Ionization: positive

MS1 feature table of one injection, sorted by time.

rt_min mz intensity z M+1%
5.93 155.001 8.6e0 - -
5.94 112.019 2.2e1 - -
5.94 771.138 9.1e0 - -
5.94 111.988 1.8e1 - -
5.94 233.981 1.5e1 - -
5.94 149.028 6.6e0 - -
5.95 139.036 2.6e1 - -
5.95 188.982 7.1e0 - -
5.97 1461.752 5.2e1 - -
5.98 114.974 1.0e1 - -
5.99 110.020 2.2e1 - -
5.99 169.979 1.2e1 - -
5.99 100.514 1.1e1 - -
6.00 139.027 1.1e1 - -
6.00 117.967 8.1e0 - -
6.01 139.990 1.1e1 - -
6.03 112.520 8.1e0 - -
6.03 143.967 7.1e0 - -
6.04 158.001 1.6e1 - -
6.04 115.964 1.2e1 - -
6.05 112.021 2.1e1 - -
6.05 130.008 1.0e1 - -
6.05 102.094 8.1e0 - -
6.06 112.958 1.2e1 - -
6.07 102.018 6.1e0 - -
6.08 142.959 9.1e0 - -
6.09 169.977 1.7e1 - -
6.09 156.963 1.1e1 - -
6.09 137.989 6.1e0 - -
6.10 659.134 2.4e1 - -
6.10 112.963 8.4e0 - -
6.11 528.118 6.1e0 - -
6.12 100.512 1.6e1 - -
6.12 527.105 1.2e1 - -
6.12 143.961 7.1e0 - -
6.14 689.157 3.9e1 - -
6.16 117.939 8.1e0 - -
6.16 139.022 6.1e0 - -
6.16 128.954 5.3e1 - -
6.16 110.023 1.7e1 - -
6.16 100.516 1.2e1 - -
6.17 141.965 3.9e1 - -
6.17 157.999 1.0e1 - -
6.18 241.880 7.1e0 - -
6.19 117.967 5.1e0 - -
6.20 111.988 2.1e1 - -
6.22 186.958 3.4e1 - -
6.23 154.990 1.8e1 - -
6.24 186.953 4.4e1 - -
6.24 111.521 6.1e0 - -
6.26 112.958 1.1e1 - -
6.26 258.879 8.1e0 - -
6.27 100.510 1.1e1 - -
6.27 143.958 9.1e0 - -
6.28 114.972 1.1e1 - -
6.30 117.966 9.1e0 - -
6.30 182.991 5.1e0 - -
6.31 649.155 3.8e1 - -
6.31 102.094 7.1e0 - -
6.32 399.170 3.4e1 - -
6.32 301.239 2.4e1 - -
6.32 171.994 1.8e1 - -
6.33 430.100 5.2e1 1 43
6.33 481.286 3.5e1 - -
6.33 683.301 2.0e1 - -
6.33 145.932 1.4e1 - -
6.33 111.523 1.0e1 - -
6.33 613.108 1.7e1 - -
6.34 141.960 3.9e1 - -
6.35 139.988 6.6e0 - -
6.37 457.072 1.1e1 - -
6.38 158.005 1.4e1 - -
6.38 117.936 6.1e0 - -
6.39 186.956 4.2e1 - -
6.39 115.967 1.8e1 - -
6.39 139.992 1.3e1 - -
6.40 128.953 4.8e1 - -
6.40 102.031 7.1e0 - -
6.40 442.221 6.1e0 - -
6.41 558.117 4.4e1 - -
6.41 797.203 2.6e1 - -
6.41 154.992 1.6e1 - -
6.42 778.178 1.7e1 - -
6.43 873.105 3.6e1 - -
6.43 143.955 9.1e0 - -
6.43 117.961 8.9e0 - -
6.44 102.015 7.1e0 - -
6.44 169.979 1.8e1 - -
6.44 156.964 1.2e1 - -
6.45 195.132 1.0e1 - -
6.46 141.962 4.4e1 - -
6.48 729.131 2.3e1 - -
6.48 111.524 9.0e0 - -
6.48 208.942 6.1e0 - -
6.49 166.084 7.1e0 - -
6.49 321.153 7.1e0 - -
6.54 100.512 1.3e1 - -
6.54 127.970 5.9e0 - -
6.55 171.984 1.5e1 - -
6.56 186.953 4.8e1 - -
6.56 111.987 2.4e1 - -
6.57 112.018 3.1e1 - -
6.57 143.043 5.1e0 - -
6.61 114.974 1.3e1 - -
6.62 112.965 1.2e1 - -
6.63 112.519 6.1e0 - -
6.64 159.964 1.4e1 - -
6.65 115.970 1.4e1 - -
6.66 171.994 1.6e1 - -
6.66 567.261 1.1e1 - -
6.66 102.098 8.1e0 - -
6.69 139.989 1.2e1 - -
6.69 117.941 7.1e0 - -
6.69 100.014 7.0e0 - -
6.69 124.960 6.1e0 - -
6.70 169.977 1.7e1 - -
6.72 158.002 1.3e1 - -
6.74 145.931 1.5e1 - -
6.76 171.990 1.3e1 - -
6.76 157.037 6.1e0 - -
6.77 159.968 1.5e1 - -
6.79 111.523 9.0e0 - -
6.80 115.965 1.5e1 - -
6.81 110.023 1.9e1 - -
6.81 114.977 1.4e1 - -
6.81 142.977 7.1e0 - -
6.81 143.959 6.1e0 - -
6.82 169.979 1.7e1 - -
6.82 154.997 1.1e1 - -
6.82 101.072 5.1e0 - -
6.84 111.989 2.1e1 - -
6.84 112.964 1.8e1 - -
6.84 139.020 6.1e0 - -
6.86 128.954 5.7e1 - -
6.86 139.991 1.5e1 - -
6.87 112.960 1.1e1 - -
6.88 165.977 5.1e0 - -
6.89 112.522 1.0e1 - -
6.89 144.981 7.1e0 - -
6.90 114.980 9.1e0 - -
6.91 156.978 1.1e1 - -
6.91 114.972 1.0e1 - -
6.93 100.512 1.7e1 - -
6.93 102.014 6.8e0 - -
6.94 186.956 4.2e1 - -
6.94 241.872 1.3e1 - -
6.96 117.965 8.2e0 - -
6.96 100.016 6.1e0 - -
6.97 169.974 1.7e1 - -
6.97 143.960 8.1e0 - -
6.98 158.004 1.3e1 - -
6.98 149.960 7.1e0 - -
6.99 599.263 2.2e1 - -
6.99 111.522 1.3e1 - -
6.99 109.021 5.1e0 - -
7.00 616.245 6.1e0 - -
7.02 258.876 1.3e1 - -
7.05 497.108 2.2e1 - -
7.06 157.032 5.1e0 - -
7.07 186.958 4.1e1 - -
7.07 112.022 2.8e1 - -
7.07 100.514 1.6e1 - -
7.07 149.957 5.5e0 - -
7.08 182.990 1.1e1 - -
7.09 112.520 6.1e0 - -
7.09 102.036 6.1e0 - -
7.09 102.092 6.1e0 - -
7.12 113.017 8.1e0 - -
7.12 258.879 6.1e0 - -
7.13 529.115 1.0e1 - -
7.14 515.122 3.3e1 - -
7.15 515.114 2.7e1 - -
7.15 383.132 4.5e1 - -
7.15 141.960 3.6e1 - -
7.15 154.997 1.6e1 - -
7.16 843.155 4.6e1 1 32
7.16 366.129 7.1e0 - -
7.17 149.135 2.8e1 - -
7.17 241.879 1.0e1 - -
7.17 107.094 5.1e0 - -
7.18 171.987 1.5e1 - -
7.20 100.513 2.1e1 - -
7.20 557.119 1.5e1 - -
7.20 111.521 1.0e1 - -
7.22 515.103 2.1e1 - -
7.22 297.210 1.1e1 - -
7.23 159.115 1.0e1 - -
7.23 117.939 9.1e0 - -
7.24 112.018 3.8e1 - -
7.25 139.992 1.4e1 - -
7.26 141.963 3.6e1 - -
7.26 154.987 1.6e1 - -
7.26 102.033 9.1e0 - -
7.26 112.966 1.4e1 - -
7.26 115.967 1.4e1 - -
7.27 112.022 2.8e1 - -
7.29 528.118 4.3e1 - -
7.30 154.990 2.1e1 - -
7.30 171.993 1.8e1 - -
7.30 143.959 9.5e0 - -
